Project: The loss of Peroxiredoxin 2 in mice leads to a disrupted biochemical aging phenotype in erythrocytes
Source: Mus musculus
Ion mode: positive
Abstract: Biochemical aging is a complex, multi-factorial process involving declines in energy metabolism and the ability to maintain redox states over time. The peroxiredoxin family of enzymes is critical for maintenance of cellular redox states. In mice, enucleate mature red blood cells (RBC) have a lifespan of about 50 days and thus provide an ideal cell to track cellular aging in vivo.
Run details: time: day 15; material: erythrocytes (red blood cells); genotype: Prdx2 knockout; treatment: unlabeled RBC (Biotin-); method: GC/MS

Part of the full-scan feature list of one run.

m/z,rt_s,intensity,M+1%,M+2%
119.0,372,1.9e6,-,-
313.2,372,1.8e6,-,-
205.2,372,1.8e6,-,-
189.1,372,1.7e6,-,-
181.0,372,1.6e6,19,-
312.6,372,1.6e6,-,-
192.1,372,1.5e6,-,-
103.0,372,1.3e6,-,-
117.0,372,1.3e6,13,-
137.0,372,1.2e6,11,15
269.1,372,1.0e6,23,14
210.1,372,1.0e6,-,-
151.0,372,1.0e6,18,18
294.0,372,1.0e6,-,-
121.0,372,1.0e6,14,22
146.3,372,9.9e5,-,-
105.0,372,9.5e5,16,-
162.2,372,9.1e5,-,-
179.0,372,8.6e5,-,-
61.1,372,7.7e5,-,-
267.1,372,6.9e5,-,-
177.1,372,6.7e5,-,-
311.7,372,6.3e5,-,-
282.0,372,6.1e5,-,-
58.1,372,5.6e5,-,-
57.1,372,5.5e5,-,-
163.1,372,5.2e5,-,-
76.1,372,5.1e5,-,-
120.1,372,4.6e5,-,-
104.1,372,4.5e5,-,-
281.0,372,4.5e5,-,-
65.1,372,4.1e5,-,-
223.2,372,4.1e5,-,-
224.2,372,4.0e5,-,-
311.1,372,4.0e5,-,-
116.1,372,3.9e5,-,-
255.1,372,3.9e5,20,8
123.1,372,3.5e5,3,15
145.1,372,3.4e5,-,-
197.1,372,3.3e5,19,8
292.0,372,3.1e5,-,-
290.3,372,3.0e5,-,-
72.0,372,5.5e6,-,-
296.0,372,2.4e6,-,-
77.0,372,1.8e6,-,-
294.9,372,1.7e6,-,-
221.1,372,1.3e6,25,-
190.1,372,1.3e6,-,-
227.1,372,1.2e6,18,9
71.1,372,1.0e6,-,-
206.2,372,1.0e6,-,-
165.0,372,8.6e5,-,-
188.6,372,8.6e5,-,-
136.0,372,6.7e5,-,-
167.0,372,6.6e5,12,12
183.0,372,6.1e5,15,16
292.6,372,5.9e5,-,-
70.1,372,5.7e5,-,-
253.0,372,5.0e5,-,-
293.3,372,4.3e5,-,-
89.0,372,4.1e5,-,-
55.1,372,3.9e5,-,-
78.1,372,3.7e5,-,-
107.0,372,3.4e5,-,-
204.2,372,3.2e5,-,-
127.2,374,3.5e5,-,-
170.2,374,4.1e5,14,6
73.0,385,2.0e6,10,-
72.1,385,3.1e5,-,-
142.2,386,1.7e6,19,6
112.2,387,7.5e5,15,-
224.2,387,3.2e5,19,-
56.1,388,3.9e5,-,-
341.1,388,7.8e5,27,17
174.3,390,3.8e5,-,-
75.0,393,3.1e5,-,-
147.1,393,8.2e5,-,-
73.0,405,4.2e6,-,-
207.1,405,2.4e6,-,-
208.1,407,5.0e5,-,-
295.2,407,4.6e5,-,-
74.1,407,3.5e5,-,-
299.2,407,3.0e5,-,-
73.0,415,4.4e6,10,14
204.2,415,4.4e6,22,8
218.2,415,2.5e6,21,14
147.1,415,1.1e6,-,-
100.1,415,7.5e5,-,-
188.1,415,5.0e5,-,-
203.4,415,4.9e5,-,-
72.2,415,4.5e5,-,-
278.1,415,3.0e5,-,-
256.1,415,8.1e5,24,8
241.2,415,2.6e6,28,10
240.4,415,5.7e5,-,-
255.1,415,4.1e5,-,-
216.2,422,3.6e5,23,-
72.1,422,3.3e5,-,-
112.2,426,8.3e5,6,-
111.8,426,3.1e5,-,-
73.1,427,1.3e6,11,18
218.2,427,4.4e5,-,-
219.2,427,4.0e5,23,22
117.2,427,3.1e5,16,13
86.2,427,3.5e5,-,-
206.8,431,3.3e5,-,-
126.1,445,1.4e6,11,-
72.1,465,4.3e5,-,-
71.1,465,3.1e5,-,-
281.1,466,3.8e5,-,-
73.0,466,1.2e6,-,-
147.1,469,2.0e6,19,11
151.1,469,7.1e5,19,6
151.2,469,6.0e5,-,-
190.2,470,9.7e5,-,-
105.1,470,3.4e5,-,-
65.2,470,3.1e5,-,-
92.1,470,3.6e6,10,1
91.1,470,3.4e6,-,-
57.1,470,4.9e5,-,-
77.0,470,3.2e5,-,-
73.0,470,2.9e6,10,-
281.1,470,1.2e6,26,18
73.0,473,2.0e6,11,17
196.1,485,8.6e6,15,4
73.0,485,3.8e6,9,12
77.1,485,4.4e5,-,-
270.2,485,3.3e5,-,-
193.9,485,3.0e5,-,-
72.5,487,1.1e6,-,-
232.1,488,4.0e6,17,10
218.1,488,1.0e6,23,6
100.1,488,8.8e5,-,-
202.2,488,4.4e5,-,-
72.1,488,4.0e5,-,-
188.2,488,3.7e5,-,-
73.0,488,4.6e6,11,14
156.1,489,5.9e6,12,4
73.0,489,3.8e6,-,-
147.1,489,1.3e6,-,-
230.1,489,5.1e5,-,-
258.1,489,4.9e5,22,9
155.0,490,7.0e5,-,-
115.1,504,3.1e5,-,-
73.1,504,7.2e5,13,-
73.2,512,3.4e5,-,-
142.1,528,1.4e6,-,-
70.1,528,7.0e5,12,-
246.2,530,2.7e6,19,10
73.1,530,2.5e6,12,27
147.1,530,9.8e5,-,-
128.2,530,6.9e5,-,-
72.2,530,5.7e5,-,-
156.2,530,3.4e5,16,-
73.0,546,6.0e5,13,-
451.1,546,3.9e5,-,-
207.3,558,3.7e5,-,-
92.1,558,3.1e6,10,1
91.1,558,2.6e6,-,-
218.3,558,7.8e5,23,2
277.2,561,3.6e6,27,6
72.6,561,1.5e6,-,-
292.3,561,1.3e6,22,7
221.2,561,5.1e5,24,7
73.1,562,4.1e6,10,13
57.1,562,7.5e5,7,11
72.2,562,3.2e5,-,-
73.0,565,6.7e5,-,-
84.1,566,5.6e5,8,21
260.3,568,3.3e5,-,-
73.0,574,3.7e6,10,15
147.1,574,2.0e6,14,9
227.2,574,1.7e6,26,14
203.2,574,1.1e6,-,-
128.1,574,4.2e5,-,-
317.2,574,4.2e5,-,-
216.2,574,3.9e5,23,17
156.1,574,3.7e5,-,-
155.1,574,3.2e5,-,-
204.2,574,3.1e5,-,-
71.9,583,6.1e5,-,-
73.0,584,1.4e7,13,-
117.0,584,9.1e6,12,4
271.3,584,8.7e6,20,6
75.0,584,8.6e6,7,5
129.0,584,4.0e6,18,-
132.1,584,2.5e6,-,-
55.1,584,2.3e6,-,-
145.1,584,2.0e6,16,-
116.1,584,1.5e6,-,-
131.1,584,1.4e6,-,-
69.0,584,9.7e5,-,-
270.4,584,8.4e5,-,-
57.1,584,6.6e5,-,-
67.1,584,5.0e5,-,-
133.1,584,4.7e5,-,-
61.1,584,4.5e5,4,8
201.1,584,4.5e5,16,12
95.1,584,4.0e5,-,-
143.1,584,3.7e5,-,-
